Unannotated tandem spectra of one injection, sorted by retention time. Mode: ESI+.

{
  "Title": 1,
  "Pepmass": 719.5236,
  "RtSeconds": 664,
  "msms": [[117.0952, 1000], [460.3020, 839], [447.2936, 795], [467.3103, 775], [621.4223, 721], [716.4881, 690], [679.4645, 665], [389.2535, 665], [505.3370, 662], [431.2808, 660], [409.2687, 658], [438.2898, 647], [433.2788, 639], [175.1366, 618], [489.3247, 617], [402.2608, 611], [518.3461, 558], [563.3781, 533]]
}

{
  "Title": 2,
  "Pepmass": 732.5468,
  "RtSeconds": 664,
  "msms": [[453.2946, 1000], [117.0957, 960], [424.2762, 934], [482.3160, 840], [438.2900, 807], [511.3380, 773], [679.4606, 722], [395.2535, 688], [447.2935, 671], [175.1367, 669], [380.2483, 638], [419.2631, 593], [540.3586, 590], [621.4194, 587], [709.4713, 575], [467.3132, 564], [505.3363, 558], [389.2519, 545]]
}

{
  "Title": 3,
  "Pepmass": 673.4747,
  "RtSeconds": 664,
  "msms": [[117.0953, 1000], [505.3368, 747], [175.1374, 608], [447.2928, 581], [621.4179, 534], [87.0490, 527], [563.3741, 527], [115.0801, 516], [233.1781, 486], [157.1251, 462], [671.4493, 431], [137.1114, 425], [389.2474, 414], [670.9427, 400], [403.2545, 347], [133.0899, 319], [186.1280, 312], [99.0852, 303]]
}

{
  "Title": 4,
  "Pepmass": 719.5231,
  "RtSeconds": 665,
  "msms": [[447.2934, 1000], [117.0955, 987], [175.1373, 875], [679.4625, 869], [505.3349, 856], [438.2924, 850], [621.4197, 814], [467.3116, 812], [431.2821, 787], [460.3038, 771], [409.2697, 765], [489.3234, 750], [518.3475, 738], [433.2790, 691], [549.3648, 660], [665.4482, 658], [491.3224, 627], [563.3790, 606]]
}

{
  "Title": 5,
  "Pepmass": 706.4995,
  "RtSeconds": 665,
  "msms": [[687.1396, 1000], [686.8077, 873], [687.4749, 522], [438.2898, 419], [447.2970, 383], [505.3369, 373], [409.2694, 355], [679.4615, 323], [467.3113, 322], [389.2523, 306], [496.3324, 299], [621.4194, 289], [563.3773, 275], [117.0957, 270], [380.2507, 265], [687.8076, 230], [525.3531, 219], [175.1359, 177]]
}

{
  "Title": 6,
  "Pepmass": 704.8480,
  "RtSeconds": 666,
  "msms": [[701.8151, 1000], [702.1491, 668], [701.4814, 646], [687.1399, 387], [686.8063, 384], [702.4839, 321], [447.2961, 310], [679.4630, 265], [467.3103, 245], [621.4216, 240], [409.2714, 230], [438.2885, 219], [389.2535, 211], [505.3344, 206], [563.3783, 188], [117.0967, 188], [496.3324, 172], [175.1372, 159]]
}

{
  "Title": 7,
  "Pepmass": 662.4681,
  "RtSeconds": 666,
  "msms": [[175.1365, 1000], [490.3156, 992], [133.0909, 966], [512.3270, 963], [446.2922, 958], [117.0945, 946], [534.3477, 887], [659.6857, 873], [396.2465, 854], [660.4407, 836], [533.3465, 828], [504.3268, 814], [461.2912, 783], [482.3144, 769], [621.4174, 732], [519.3329, 721], [606.3946, 718], [468.3005, 713]]
}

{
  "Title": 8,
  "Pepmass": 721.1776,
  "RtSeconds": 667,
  "msms": [[460.3051, 1000], [438.2901, 998], [431.2812, 936], [447.2948, 926], [679.4604, 827], [467.3118, 792], [409.2703, 764], [117.0956, 747], [489.3224, 733], [402.2624, 725], [518.3444, 689], [505.3361, 685], [389.2523, 669], [433.2796, 656], [563.3795, 651], [621.4210, 633], [496.3335, 631], [607.4030, 629]]
}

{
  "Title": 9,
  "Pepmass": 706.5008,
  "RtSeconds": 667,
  "msms": [[438.2917, 1000], [679.4611, 984], [409.2713, 942], [467.3111, 937], [447.2951, 924], [686.8052, 899], [687.1390, 874], [621.4209, 797], [496.3334, 754], [389.2540, 701], [380.2492, 692], [505.3360, 692], [563.3779, 663], [687.4738, 657], [117.0964, 651], [467.8138, 497], [438.7926, 496], [186.1287, 494]]
}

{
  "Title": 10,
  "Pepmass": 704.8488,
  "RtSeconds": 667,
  "msms": [[701.8162, 1000], [447.2936, 711], [679.4629, 707], [701.4808, 691], [438.2903, 680], [505.3375, 653], [467.3131, 626], [702.1489, 624], [621.4192, 602], [496.3329, 571], [563.3800, 570], [389.2518, 546], [409.2706, 530], [117.0957, 496], [175.1368, 457], [686.8062, 433], [380.2495, 385], [525.3536, 376]]
}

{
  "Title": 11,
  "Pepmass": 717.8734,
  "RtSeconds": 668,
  "msms": [[460.3044, 1000], [489.3248, 880], [431.2829, 874], [438.2906, 854], [447.2934, 822], [433.2799, 767], [117.0962, 757], [467.3109, 730], [402.2611, 721], [409.2686, 695], [175.1370, 680], [496.3328, 664], [679.4637, 664], [665.4454, 654], [389.2538, 641], [491.3195, 631], [505.3344, 628], [518.3448, 610]]
}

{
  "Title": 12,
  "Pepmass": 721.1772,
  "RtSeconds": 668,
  "msms": [[489.3256, 1000], [438.2910, 941], [460.3035, 907], [431.2824, 892], [467.3112, 860], [447.2943, 858], [117.0960, 797], [679.4608, 767], [518.3458, 745], [402.2622, 727], [409.2710, 716], [665.4461, 674], [496.3340, 673], [433.2803, 664], [621.4185, 660], [389.2531, 640], [491.3210, 636], [505.3367, 621]]
}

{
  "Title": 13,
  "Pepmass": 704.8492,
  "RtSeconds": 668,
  "msms": [[447.2950, 1000], [679.4611, 867], [563.3786, 857], [409.2696, 771], [438.2906, 762], [621.4203, 760], [467.3103, 704], [505.3374, 703], [496.3342, 650], [389.2526, 619], [117.0961, 618], [701.8149, 537], [380.2492, 521], [175.1373, 461], [525.3548, 449], [701.4795, 390], [702.1494, 381], [233.1788, 364]]
}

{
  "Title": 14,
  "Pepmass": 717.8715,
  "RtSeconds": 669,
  "msms": [[431.2812, 1000], [460.3040, 999], [447.2946, 988], [438.2908, 980], [117.0959, 955], [679.4595, 922], [489.3251, 906], [518.3458, 838], [409.2709, 828], [496.3336, 825], [467.3115, 814], [505.3355, 789], [402.2614, 753], [175.1369, 750], [433.2788, 745], [389.2541, 733], [621.4194, 732], [491.3204, 699]]
}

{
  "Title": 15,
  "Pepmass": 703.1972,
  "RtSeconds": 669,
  "msms": [[447.2943, 1000], [467.3123, 942], [679.4599, 928], [438.2904, 907], [496.3313, 865], [409.2704, 838], [621.4199, 781], [505.3365, 771], [389.2529, 747], [563.3770, 672], [117.0957, 624], [380.2488, 603], [525.3522, 551], [175.1376, 528], [467.8127, 457], [554.3740, 438], [438.7925, 434], [701.4796, 421]]
}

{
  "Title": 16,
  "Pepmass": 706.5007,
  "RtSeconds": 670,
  "msms": [[447.2949, 1000], [438.2905, 984], [679.4619, 942], [467.3109, 922], [409.2697, 882], [496.3328, 859], [505.3367, 786], [389.2541, 756], [621.4199, 727], [563.3777, 663], [380.2498, 623], [525.3537, 556], [117.0958, 522], [467.8141, 457], [554.3744, 428], [496.8328, 425], [175.1376, 412], [438.7934, 398]]
}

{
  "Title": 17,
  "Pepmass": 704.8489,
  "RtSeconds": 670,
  "msms": [[447.2953, 1000], [505.3369, 967], [438.2912, 959], [467.3123, 944], [679.4615, 935], [621.4199, 912], [563.3785, 849], [409.2697, 803], [389.2543, 781], [496.3340, 705], [117.0960, 667], [525.3541, 575], [175.1372, 552], [380.2488, 521], [438.7931, 463], [467.8133, 448], [186.1284, 428], [554.3746, 404]]
}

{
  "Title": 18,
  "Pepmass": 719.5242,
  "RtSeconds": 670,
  "msms": [[447.2946, 1000], [489.3246, 975], [679.4617, 959], [117.0961, 956], [460.3047, 905], [433.2793, 842], [505.3359, 841], [467.3119, 832], [438.2911, 824], [431.2826, 773], [665.4474, 752], [491.3221, 728], [389.2534, 712], [409.2711, 712], [621.4213, 695], [518.3452, 678], [563.3771, 656], [175.1370, 656]]
}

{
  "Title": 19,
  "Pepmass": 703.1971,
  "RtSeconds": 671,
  "msms": [[438.2916, 1000], [447.2956, 902], [679.4615, 866], [409.2705, 822], [496.3329, 822], [467.3123, 818], [505.3362, 773], [621.4201, 698], [563.3782, 680], [380.2502, 646], [389.2538, 631], [525.3528, 579], [117.0957, 480], [175.1372, 479], [467.8145, 411], [438.7927, 402], [409.7709, 370], [496.8347, 349]]
}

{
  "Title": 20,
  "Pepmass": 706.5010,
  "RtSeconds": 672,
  "msms": [[438.2907, 1000], [467.3112, 920], [447.2946, 912], [679.4608, 832], [409.2692, 824], [496.3318, 767], [505.3362, 750], [621.4191, 733], [389.2531, 642], [563.3771, 631], [380.2489, 615], [525.3521, 535], [117.0954, 492], [467.8123, 447], [438.7918, 447], [554.3734, 427], [496.8341, 380], [175.1372, 377]]
}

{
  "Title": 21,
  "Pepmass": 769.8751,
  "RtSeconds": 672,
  "msms": [[117.0957, 1000], [447.2933, 883], [475.3080, 862], [446.2874, 788], [721.1627, 769], [737.5027, 752], [496.3325, 748], [504.3294, 680], [467.3083, 655], [621.4174, 650], [438.2897, 646], [417.2681, 636], [679.4601, 635], [186.1282, 602], [175.1370, 600], [505.3342, 595], [720.8257, 594], [99.0855, 584]]
}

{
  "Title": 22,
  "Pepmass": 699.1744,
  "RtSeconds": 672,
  "msms": [[447.2930, 1000], [505.3365, 970], [117.0956, 903], [679.4604, 789], [438.2900, 777], [175.1361, 762], [621.4172, 755], [563.3773, 724], [389.2538, 679], [409.2690, 668], [496.3324, 632], [467.3105, 613], [380.2497, 481], [525.3526, 467], [157.1261, 452], [233.1774, 362], [467.8118, 336], [186.1283, 322]]
}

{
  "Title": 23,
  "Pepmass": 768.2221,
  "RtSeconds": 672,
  "msms": [[117.0954, 1000], [505.3344, 603], [446.2880, 602], [175.1368, 595], [447.2930, 586], [157.1270, 532], [721.1666, 516], [417.2662, 510], [563.3776, 506], [621.4194, 490], [504.3313, 486], [99.0861, 479], [389.2520, 476], [475.3090, 464], [438.2904, 462], [467.3112, 461], [409.2692, 452], [737.5004, 447]]
}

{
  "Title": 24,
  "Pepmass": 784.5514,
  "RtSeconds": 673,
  "msms": [[439.2835, 1000], [410.2594, 851], [526.3436, 794], [157.1265, 765], [497.3248, 708], [409.2680, 680], [555.3640, 678], [496.3320, 641], [468.3010, 641], [447.2924, 639], [117.0955, 620], [438.2885, 588], [175.1364, 587], [679.4625, 583], [739.4873, 543], [584.3877, 536], [525.3516, 530], [505.3351, 521]]
}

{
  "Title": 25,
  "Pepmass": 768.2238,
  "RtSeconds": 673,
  "msms": [[117.0959, 1000], [504.3282, 761], [175.1376, 757], [475.3101, 649], [533.3489, 619], [737.5009, 614], [409.2701, 605], [447.2935, 602], [438.2899, 594], [157.1273, 587], [721.1648, 579], [505.3351, 577], [467.3153, 575], [695.4568, 574], [720.8292, 560], [621.4187, 557], [753.4938, 548], [679.4639, 532]]
}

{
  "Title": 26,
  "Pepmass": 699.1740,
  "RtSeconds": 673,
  "msms": [[447.2957, 1000], [505.3362, 818], [438.2908, 799], [679.4600, 779], [117.0957, 746], [563.3788, 716], [409.2702, 689], [467.3118, 675], [175.1368, 669], [389.2532, 664], [621.4200, 644], [496.3313, 564], [380.2491, 424], [233.1793, 414], [525.3546, 361], [186.1279, 325], [157.1255, 308], [554.3750, 306]]
}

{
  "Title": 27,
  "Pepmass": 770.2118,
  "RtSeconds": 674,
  "msms": [[475.3078, 1000], [388.2470, 834], [417.2668, 822], [117.0964, 812], [446.2900, 798], [447.2938, 782], [409.2694, 775], [496.3353, 731], [562.3719, 722], [533.3507, 715], [563.3776, 701], [721.1589, 680], [175.1371, 673], [621.4178, 667], [679.4609, 667], [505.3339, 626], [389.2536, 624], [504.3282, 604]]
}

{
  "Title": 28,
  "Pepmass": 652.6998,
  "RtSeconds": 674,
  "msms": [[467.3112, 1000], [117.0961, 947], [518.3477, 909], [438.2900, 852], [496.3308, 790], [625.3846, 780], [547.3638, 756], [460.2979, 721], [431.2822, 718], [447.2955, 715], [175.1340, 705], [525.3560, 668], [639.4025, 665], [389.2492, 646], [115.0803, 636], [431.7842, 618], [498.3134, 605], [649.4058, 605]]
}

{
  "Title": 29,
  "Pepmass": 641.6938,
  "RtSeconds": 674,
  "msms": [[117.0965, 1000], [576.3918, 663], [482.3134, 617], [511.3429, 607], [526.3449, 599], [133.0898, 590], [446.2860, 575], [504.3277, 560], [519.3340, 545], [417.2650, 540], [593.3834, 528], [475.3107, 518], [490.3186, 513], [373.2395, 511], [402.2605, 509], [403.2528, 506], [405.2535, 504], [639.3945, 491]]
}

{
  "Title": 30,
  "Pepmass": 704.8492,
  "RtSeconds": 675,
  "msms": [[679.4612, 1000], [447.2939, 899], [438.2901, 847], [467.3107, 829], [621.4191, 790], [563.3771, 765], [505.3363, 751], [409.2689, 739], [496.3318, 736], [389.2536, 712], [117.0959, 565], [525.3522, 539], [380.2483, 536], [467.8126, 459], [175.1371, 452], [438.7901, 393], [554.3730, 383], [496.8351, 368]]
}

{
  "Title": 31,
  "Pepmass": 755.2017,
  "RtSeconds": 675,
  "msms": [[706.4878, 1000], [706.1541, 748], [447.2933, 603], [706.8215, 588], [482.3162, 585], [511.3369, 555], [117.0954, 541], [453.2972, 489], [438.2896, 487], [409.2684, 484], [424.2758, 484], [467.3127, 467], [737.5049, 439], [679.4584, 424], [419.2620, 413], [540.3593, 410], [709.4709, 387], [395.2522, 383]]
}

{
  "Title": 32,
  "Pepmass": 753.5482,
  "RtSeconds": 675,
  "msms": [[706.4857, 1000], [706.1500, 892], [117.0959, 747], [453.2959, 690], [706.8198, 630], [482.3153, 609], [175.1371, 595], [409.2684, 579], [496.3314, 561], [737.5014, 541], [380.2502, 524], [621.4206, 521], [438.2903, 491], [679.4599, 483], [540.3579, 472], [447.2935, 469], [467.3134, 469], [505.3357, 463]]
}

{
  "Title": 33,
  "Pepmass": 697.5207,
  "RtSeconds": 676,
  "msms": [[438.2923, 1000], [447.2943, 951], [467.3096, 846], [409.2693, 805], [117.0962, 792], [505.3367, 733], [496.3330, 693], [621.4188, 636], [389.2539, 629], [380.2481, 624], [679.4606, 598], [175.1370, 571], [563.3773, 558], [525.3543, 451], [233.1782, 445], [496.8337, 440], [186.1279, 439], [554.3718, 427]]
}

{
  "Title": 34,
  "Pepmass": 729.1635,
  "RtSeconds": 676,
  "msms": [[706.4869, 1000], [706.1514, 906], [706.8210, 742], [707.1568, 331], [707.4868, 126], [725.8297, 124], [725.4948, 117], [726.1599, 63], [707.8189, 42]]
}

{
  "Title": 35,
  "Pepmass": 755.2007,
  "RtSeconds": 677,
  "msms": [[706.4856, 1000], [706.1512, 849], [482.3170, 843], [706.8220, 741], [117.0953, 704], [453.2968, 670], [447.2930, 654], [511.3376, 650], [737.5021, 647], [409.2684, 619], [424.2747, 604], [505.3374, 584], [438.2921, 578], [419.2640, 519], [709.4722, 519], [496.3326, 515], [621.4200, 512], [540.3585, 509]]
}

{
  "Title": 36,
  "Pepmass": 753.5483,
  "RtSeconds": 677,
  "msms": [[706.4898, 1000], [706.1521, 698], [117.0960, 671], [453.2961, 638], [482.3160, 625], [706.8234, 618], [424.2748, 594], [709.4731, 551], [467.3102, 547], [419.2636, 540], [737.5020, 536], [389.2528, 523], [447.2956, 478], [409.2706, 467], [175.1373, 460], [511.3359, 453], [563.3782, 449], [438.2884, 448]]
}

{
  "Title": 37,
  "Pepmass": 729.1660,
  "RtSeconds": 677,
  "msms": [[706.1527, 1000], [706.4869, 933], [706.8210, 719], [707.1564, 373], [725.8343, 199], [725.4955, 149], [707.4893, 123], [726.1673, 121], [726.4987, 76], [707.8254, 55]]
}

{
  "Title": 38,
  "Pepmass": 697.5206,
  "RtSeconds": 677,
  "msms": [[438.2910, 1000], [117.0958, 890], [389.2527, 883], [447.2939, 846], [409.2704, 842], [505.3354, 795], [380.2485, 755], [496.3335, 719], [467.3117, 682], [175.1369, 648], [621.4186, 554], [679.4635, 535], [525.3548, 518], [563.3790, 484], [233.1788, 459], [467.8128, 408], [351.2289, 402], [554.3740, 401]]
}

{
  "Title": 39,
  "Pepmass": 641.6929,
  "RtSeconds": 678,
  "msms": [[525.3472, 1000], [525.8516, 895], [563.3689, 834], [583.3958, 756], [447.2933, 697], [431.2849, 687], [117.0953, 596], [512.3247, 596], [467.3097, 567], [547.3679, 501], [554.3726, 499], [639.3964, 487], [534.3368, 479], [438.7931, 470], [541.3492, 462], [518.3506, 450], [438.2953, 447], [380.7562, 423]]
}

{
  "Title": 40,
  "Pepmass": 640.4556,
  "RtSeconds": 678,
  "msms": [[467.3119, 1000], [525.3508, 709], [117.0972, 682], [563.3675, 649], [438.2872, 643], [496.3283, 632], [133.0907, 623], [409.2698, 583], [460.3111, 531], [447.2908, 529], [534.3369, 524], [621.4136, 497], [581.3554, 432], [554.3663, 404], [489.3251, 400], [505.3134, 395], [576.3910, 379], [175.1366, 365]]
}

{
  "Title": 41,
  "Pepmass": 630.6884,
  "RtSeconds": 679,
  "msms": [[409.2720, 1000], [460.3033, 918], [511.3346, 877], [483.3083, 840], [467.3116, 791], [489.3204, 775], [496.3358, 734], [482.3152, 730], [447.2899, 714], [117.0951, 710], [629.1008, 710], [226.9542, 694], [438.2879, 685], [518.3466, 673], [396.2486, 661], [439.2838, 657], [526.3468, 628], [605.4001, 628]]
}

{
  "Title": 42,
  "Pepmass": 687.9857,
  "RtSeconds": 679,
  "msms": [[117.0946, 1000], [108.0916, 943], [133.0915, 888], [621.4093, 854], [461.2956, 852], [233.1792, 849], [175.1373, 789], [157.1272, 772], [685.9608, 704], [99.0846, 632], [490.3121, 628], [685.7114, 603], [679.4612, 592], [475.3048, 582], [166.1333, 570], [438.2835, 570], [563.3754, 570], [505.3334, 563]]
}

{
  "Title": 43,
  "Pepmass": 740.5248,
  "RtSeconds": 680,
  "msms": [[409.2675, 1000], [460.3034, 993], [117.0964, 909], [467.3113, 900], [737.4987, 878], [721.1617, 850], [489.3243, 781], [720.8313, 770], [431.2817, 762], [438.2927, 745], [665.4418, 734], [447.2943, 717], [518.3450, 703], [402.2622, 700], [525.3502, 659], [679.4571, 647], [505.3342, 643], [186.1283, 565]]
}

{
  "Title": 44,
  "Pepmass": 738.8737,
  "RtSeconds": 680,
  "msms": [[117.0954, 1000], [460.3037, 962], [735.8352, 883], [175.1367, 858], [679.4642, 762], [736.4901, 753], [489.3233, 750], [496.3326, 701], [467.3125, 672], [723.4848, 640], [433.2780, 618], [735.4980, 592], [621.4164, 580], [402.2640, 564], [505.3343, 561], [736.1671, 535], [447.2936, 531], [438.2910, 523]]
}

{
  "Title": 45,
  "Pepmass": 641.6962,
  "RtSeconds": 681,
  "msms": [[438.2938, 1000], [467.3083, 901], [525.3561, 863], [409.2682, 824], [496.8305, 769], [563.3713, 744], [496.3324, 742], [639.3968, 717], [505.3230, 706], [621.4191, 665], [534.3440, 643], [402.2679, 577], [581.3525, 574], [554.3671, 563], [431.2791, 560], [460.3073, 557], [438.7905, 555], [380.2437, 552]]
}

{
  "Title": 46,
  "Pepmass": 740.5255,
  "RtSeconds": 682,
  "msms": [[431.2851, 1000], [489.3242, 966], [460.3033, 924], [117.0953, 879], [737.5042, 877], [438.2924, 825], [409.2690, 816], [518.3456, 813], [467.3125, 782], [679.4612, 771], [433.2774, 752], [447.2935, 726], [496.3296, 721], [402.2629, 646], [723.4868, 579], [186.1279, 570], [563.3818, 558], [373.2386, 551]]
}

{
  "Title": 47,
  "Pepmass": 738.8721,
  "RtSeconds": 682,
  "msms": [[117.0956, 1000], [447.2955, 979], [467.3108, 913], [431.2831, 900], [518.3448, 845], [433.2780, 792], [175.1369, 766], [621.4211, 757], [679.4595, 749], [489.3261, 745], [409.2711, 707], [496.3326, 707], [402.2599, 706], [460.3028, 706], [736.7443, 690], [607.4054, 687], [563.3810, 672], [438.2921, 667]]
}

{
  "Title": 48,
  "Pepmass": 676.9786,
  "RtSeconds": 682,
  "msms": [[175.1370, 1000], [490.3165, 827], [117.0966, 787], [461.2969, 736], [446.2886, 715], [675.4601, 671], [99.0852, 632], [439.2791, 612], [674.4479, 610], [133.0905, 598], [475.3097, 583], [674.9587, 579], [489.3222, 577], [468.3033, 571], [410.2643, 551], [674.6997, 549], [504.3257, 510], [591.3911, 478]]
}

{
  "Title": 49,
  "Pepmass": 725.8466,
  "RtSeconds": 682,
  "msms": [[706.1506, 1000], [706.4885, 882], [706.8208, 643], [438.2913, 300], [467.3126, 294], [707.1580, 281], [447.2958, 256], [409.2676, 251], [679.4642, 248], [525.3521, 246], [505.3360, 236], [389.2523, 231], [496.3303, 203], [621.4168, 197], [117.0959, 195], [563.3810, 182], [380.2471, 174], [438.7917, 144]]
}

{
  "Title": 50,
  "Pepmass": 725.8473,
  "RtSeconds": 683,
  "msms": [[706.4855, 1000], [706.1500, 802], [706.8213, 578], [438.2911, 464], [467.3107, 410], [409.2690, 392], [447.2930, 384], [505.3345, 355], [496.3317, 340], [679.4599, 337], [117.0954, 332], [380.2497, 310], [525.3525, 304], [621.4206, 299], [563.3773, 268], [554.3739, 251], [467.8141, 248], [389.2521, 239]]
}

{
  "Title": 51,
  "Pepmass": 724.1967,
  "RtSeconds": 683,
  "msms": [[721.1616, 1000], [721.4952, 730], [720.8292, 697], [706.1506, 481], [706.4854, 446], [721.8312, 422], [438.2890, 385], [679.4583, 328], [467.3093, 324], [447.2941, 320], [496.3317, 309], [409.2687, 298], [389.2517, 267], [621.4191, 260], [505.3376, 240], [117.0957, 235], [563.3773, 234], [722.4821, 225]]
}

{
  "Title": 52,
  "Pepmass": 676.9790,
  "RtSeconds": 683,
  "msms": [[117.0963, 1000], [674.4494, 847], [175.1369, 726], [675.4523, 693], [674.7020, 656], [504.3239, 610], [526.3428, 590], [497.3190, 565], [389.2468, 550], [446.2859, 542], [512.3214, 534], [674.9517, 517], [570.3710, 505], [447.2848, 453], [468.3038, 451], [432.2734, 449], [89.0642, 445], [233.1813, 443]]
}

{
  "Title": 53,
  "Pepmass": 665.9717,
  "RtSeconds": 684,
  "msms": [[663.6916, 1000], [663.9475, 809], [226.9558, 671], [663.4335, 606], [410.2600, 496], [664.1909, 493], [475.3097, 488], [388.2480, 471], [446.2877, 471], [468.2997, 465], [117.0960, 454], [461.2941, 437], [526.3452, 437], [439.2795, 433], [562.3690, 425], [606.3953, 419], [548.3535, 412], [555.3627, 409]]
}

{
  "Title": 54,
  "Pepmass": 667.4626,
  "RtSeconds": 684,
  "msms": [[665.9556, 1000], [446.2855, 878], [468.2971, 801], [388.2455, 761], [482.3151, 716], [526.3451, 697], [504.3283, 684], [453.2975, 641], [417.2671, 635], [439.2846, 631], [555.3638, 607], [403.2516, 601], [519.3371, 573], [663.9421, 560], [613.4053, 558], [598.3967, 546], [511.3336, 520], [577.3770, 503]]
}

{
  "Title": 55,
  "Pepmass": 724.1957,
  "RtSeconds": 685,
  "msms": [[721.1599, 1000], [447.2937, 701], [467.3100, 664], [438.2889, 643], [720.8287, 631], [409.2711, 616], [721.4970, 601], [679.4596, 580], [505.3353, 559], [496.3319, 543], [621.4174, 479], [380.2495, 473], [525.3517, 465], [706.1518, 461], [117.0957, 450], [563.3765, 437], [175.1371, 433], [389.2537, 418]]
}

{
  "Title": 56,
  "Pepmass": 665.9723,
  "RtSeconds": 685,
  "msms": [[663.4396, 1000], [663.6964, 555], [504.3265, 527], [117.0956, 501], [497.3215, 500], [133.0913, 430], [663.9398, 416], [388.2462, 412], [664.4455, 406], [664.1935, 371], [468.3029, 365], [555.3662, 355], [410.2589, 349], [417.2685, 340], [461.2911, 334], [226.9545, 318], [233.1758, 318], [453.2905, 312]]
}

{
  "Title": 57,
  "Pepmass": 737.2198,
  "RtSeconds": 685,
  "msms": [[489.3228, 1000], [431.2845, 976], [496.3312, 917], [117.0955, 863], [409.2713, 828], [460.3032, 819], [447.2948, 794], [438.2886, 783], [467.3120, 746], [402.2610, 732], [433.2789, 716], [380.2491, 609], [518.3461, 590], [505.3336, 589], [723.4877, 588], [525.3519, 575], [679.4567, 575], [375.2353, 559]]
}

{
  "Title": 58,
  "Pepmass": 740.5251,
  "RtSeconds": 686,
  "msms": [[460.3040, 1000], [438.2891, 922], [409.2685, 836], [447.2951, 832], [431.2816, 826], [117.0956, 798], [467.3113, 787], [737.5007, 779], [518.3463, 769], [402.2606, 748], [489.3229, 704], [433.2784, 682], [496.3309, 669], [679.4612, 649], [723.4851, 635], [547.3651, 625], [175.1367, 617], [665.4466, 607]]
}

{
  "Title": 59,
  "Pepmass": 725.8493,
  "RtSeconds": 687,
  "msms": [[467.3108, 1000], [496.3322, 980], [438.2899, 967], [409.2696, 887], [447.2949, 777], [679.4589, 741], [525.3513, 699], [505.3347, 646], [380.2482, 629], [563.3760, 628], [389.2520, 595], [621.4177, 594], [117.0958, 521], [438.7914, 472], [467.8120, 471], [554.3719, 460], [496.8339, 457], [409.7710, 435]]
}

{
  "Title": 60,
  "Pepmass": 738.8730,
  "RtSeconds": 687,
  "msms": [[438.2898, 1000], [460.3028, 988], [489.3227, 900], [431.2806, 877], [447.2932, 850], [117.0947, 840], [496.3309, 823], [467.3118, 817], [409.2681, 786], [679.4610, 749], [518.3421, 732], [402.2596, 692], [433.2787, 690], [736.7405, 680], [175.1364, 677], [373.2411, 630], [389.2532, 624], [736.9913, 624]]
}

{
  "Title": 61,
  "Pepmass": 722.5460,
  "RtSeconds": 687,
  "msms": [[438.2900, 1000], [467.3101, 900], [409.2690, 831], [496.3317, 809], [447.2952, 792], [679.4614, 787], [505.3367, 661], [621.4151, 652], [563.3771, 628], [389.2535, 626], [380.2476, 603], [525.3531, 551], [467.8147, 519], [438.7926, 474], [117.0958, 441], [496.8329, 430], [175.1359, 406], [554.3719, 393]]
}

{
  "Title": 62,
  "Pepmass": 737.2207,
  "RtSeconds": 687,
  "msms": [[467.3114, 1000], [460.3036, 898], [489.3242, 894], [431.2835, 879], [117.0957, 825], [447.2954, 802], [409.2684, 798], [438.2906, 791], [518.3431, 765], [679.4594, 697], [402.2613, 687], [723.4874, 662], [496.3342, 654], [505.3372, 629], [547.3672, 626], [433.2785, 619], [175.1368, 611], [380.2488, 561]]
}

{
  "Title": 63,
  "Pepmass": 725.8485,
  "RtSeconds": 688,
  "msms": [[467.3111, 1000], [438.2901, 908], [409.2694, 855], [447.2934, 803], [496.3310, 741], [679.4615, 723], [525.3526, 677], [505.3363, 667], [621.4195, 590], [389.2524, 572], [380.2486, 549], [563.3769, 523], [117.0956, 503], [467.8124, 487], [554.3754, 455], [438.7926, 447], [496.8342, 430], [409.7718, 406]]
}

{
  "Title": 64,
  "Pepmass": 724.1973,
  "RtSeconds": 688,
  "msms": [[467.3109, 1000], [679.4597, 919], [447.2950, 908], [438.2904, 895], [409.2698, 871], [621.4189, 801], [496.3335, 792], [505.3355, 733], [389.2533, 653], [563.3781, 637], [380.2483, 619], [117.0957, 584], [175.1362, 568], [525.3533, 532], [496.8343, 498], [467.8139, 494], [554.3730, 439], [438.7924, 431]]
}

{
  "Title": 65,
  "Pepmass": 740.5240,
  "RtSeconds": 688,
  "msms": [[460.3037, 1000], [737.5023, 967], [438.2905, 944], [489.3254, 879], [467.3110, 862], [409.2686, 853], [431.2823, 846], [518.3461, 830], [447.2955, 819], [547.3662, 798], [679.4615, 733], [433.2778, 730], [117.0961, 721], [389.2530, 714], [380.2503, 699], [723.4871, 670], [496.3320, 662], [621.4222, 632]]
}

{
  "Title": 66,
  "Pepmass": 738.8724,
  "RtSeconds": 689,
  "msms": [[431.2827, 1000], [438.2896, 930], [489.3239, 915], [117.0954, 902], [723.4875, 775], [736.9924, 752], [460.3031, 747], [467.3112, 747], [621.4197, 723], [447.2940, 717], [505.3357, 700], [433.2823, 688], [175.1379, 687], [409.2695, 654], [402.2614, 644], [547.3636, 624], [518.3455, 620], [736.7404, 612]]
}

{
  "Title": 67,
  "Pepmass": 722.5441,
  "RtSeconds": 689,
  "msms": [[438.2896, 1000], [467.3111, 968], [409.2697, 839], [496.3322, 839], [447.2946, 796], [679.4600, 772], [505.3371, 681], [525.3524, 662], [621.4186, 653], [563.3775, 642], [389.2521, 631], [380.2480, 565], [117.0956, 481], [438.7943, 481], [175.1371, 458], [554.3732, 449], [467.8109, 444], [496.8342, 389]]
}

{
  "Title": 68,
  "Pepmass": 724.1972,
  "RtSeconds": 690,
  "msms": [[467.3104, 1000], [447.2943, 880], [679.4601, 869], [438.2897, 844], [496.3318, 795], [409.2687, 747], [563.3771, 696], [525.3524, 686], [621.4180, 675], [505.3361, 650], [389.2516, 639], [117.0956, 564], [467.8132, 499], [380.2484, 491], [554.3713, 480], [175.1371, 450], [496.8335, 434], [438.7910, 410]]
}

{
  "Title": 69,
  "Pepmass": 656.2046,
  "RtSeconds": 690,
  "msms": [[453.2953, 1000], [133.0900, 750], [577.3744, 732], [439.2805, 727], [519.3325, 719], [562.3704, 692], [117.0949, 669], [395.2561, 664], [584.3825, 636], [402.2619, 631], [432.2748, 628], [424.2722, 623], [533.3493, 613], [99.0852, 603], [482.3119, 595], [504.3328, 567], [453.7950, 552], [591.3875, 547]]
}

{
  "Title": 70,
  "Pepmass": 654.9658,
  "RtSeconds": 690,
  "msms": [[439.2771, 1000], [526.3469, 976], [652.4315, 965], [504.3301, 838], [652.6857, 761], [490.3213, 750], [651.4289, 740], [226.9513, 668], [519.3367, 652], [652.9397, 631], [388.2460, 626], [540.3619, 621], [562.3701, 607], [117.0958, 589], [534.3508, 576], [555.3651, 541], [475.3094, 536], [563.3713, 528]]
}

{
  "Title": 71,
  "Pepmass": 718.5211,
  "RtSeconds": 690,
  "msms": [[447.2936, 1000], [409.2687, 876], [438.2881, 839], [117.0953, 825], [621.4175, 761], [505.3370, 732], [467.3113, 699], [679.4639, 657], [175.1369, 628], [496.3304, 625], [389.2523, 624], [714.9792, 572], [563.3769, 568], [380.2482, 522], [525.3522, 500], [233.1772, 418], [186.1284, 416], [157.1261, 396]]
}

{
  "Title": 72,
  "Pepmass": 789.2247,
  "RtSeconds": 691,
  "msms": [[446.2883, 1000], [117.0963, 985], [740.5069, 965], [740.1708, 943], [725.4951, 917], [504.3277, 870], [447.2934, 838], [533.3489, 828], [467.3095, 824], [475.3070, 814], [496.3282, 784], [409.2697, 777], [562.3713, 769], [679.4619, 735], [388.2446, 722], [695.4516, 707], [157.1272, 690], [99.0858, 671]]
}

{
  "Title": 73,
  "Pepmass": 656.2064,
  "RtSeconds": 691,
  "msms": [[461.2940, 1000], [453.2937, 992], [489.3197, 969], [497.3218, 941], [490.3139, 924], [117.0963, 916], [439.2822, 879], [175.1372, 877], [389.2506, 849], [133.0904, 835], [505.3307, 815], [569.3749, 768], [432.2775, 740], [621.4097, 740], [519.3383, 734], [525.3485, 729], [482.3215, 726], [403.2473, 712]]
}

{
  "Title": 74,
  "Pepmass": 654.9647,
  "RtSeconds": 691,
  "msms": [[518.3441, 1000], [497.3185, 956], [417.2666, 878], [652.4308, 867], [526.3419, 767], [453.2939, 742], [117.0962, 682], [402.2604, 679], [175.1386, 676], [475.3103, 648], [424.2746, 640], [504.3336, 621], [157.1280, 618], [447.2929, 618], [226.9545, 598], [505.3291, 587], [511.3363, 579], [555.3636, 579]]
}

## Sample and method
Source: Mus musculus
Acquired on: impact
Preparation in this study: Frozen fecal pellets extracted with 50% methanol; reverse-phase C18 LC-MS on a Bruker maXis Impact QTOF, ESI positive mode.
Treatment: Trypanosoma cruzi infection (CL+Luc)
Infection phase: post
Extract: 50% methanol
Method: LC-MS C18 positive ESI, maXis Impact
Time: day 49 post-infection
Material: feces
Latitude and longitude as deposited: 32.84 N, 117.26 W
Health: Chagas disease (infected)
